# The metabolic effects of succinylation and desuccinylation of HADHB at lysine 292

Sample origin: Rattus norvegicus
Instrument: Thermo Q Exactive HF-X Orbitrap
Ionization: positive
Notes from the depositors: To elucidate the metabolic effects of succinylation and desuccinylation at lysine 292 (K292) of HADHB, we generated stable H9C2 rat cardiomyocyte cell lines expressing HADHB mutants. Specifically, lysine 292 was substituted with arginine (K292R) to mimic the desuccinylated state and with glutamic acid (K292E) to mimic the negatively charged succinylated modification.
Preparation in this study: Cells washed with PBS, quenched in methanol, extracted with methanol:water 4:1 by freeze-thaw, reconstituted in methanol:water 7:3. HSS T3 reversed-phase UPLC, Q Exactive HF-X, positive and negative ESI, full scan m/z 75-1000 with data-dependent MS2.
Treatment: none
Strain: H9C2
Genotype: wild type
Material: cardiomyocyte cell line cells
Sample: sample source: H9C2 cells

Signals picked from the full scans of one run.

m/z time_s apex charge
180.044 337 1.0e6 -
786.448 338 3.8e6 1
179.143 338 2.3e6 -
301.285 338 2.1e6 -
99.513 338 1.2e6 -
150.027 338 1.2e6 -
199.001 339 1.1e7 -
256.264 339 8.0e6 1
79.576 339 4.0e6 -
221.154 339 3.4e6 -
731.599 339 2.5e6 -
181.015 339 2.4e6 -
217.143 339 1.8e6 -
360.221 339 1.8e6 -
181.159 339 1.6e6 -
141.091 339 1.4e6 -
165.051 339 1.3e6 -
418.262 339 1.3e6 -
153.127 339 1.3e6 -
510.280 339 1.2e6 -
133.033 339 1.1e6 -
340.281 340 7.6e6 1
104.112 340 1.3e6 -
112.896 340 1.3e6 -
79.824 340 1.2e6 -
79.827 340 1.0e6 -
454.334 340 9.4e5 -
95.069 340 8.4e5 -
79.573 340 5.0e6 -
334.294 340 4.6e6 -
759.982 340 3.3e6 -
112.520 340 2.9e6 -
121.023 340 1.3e6 -
90.583 340 1.3e6 -
110.025 340 1.2e6 -
136.076 340 9.4e5 -
94.046 341 1.0e7 -
109.102 341 9.0e6 -
199.169 341 3.4e6 -
464.282 341 2.4e6 -
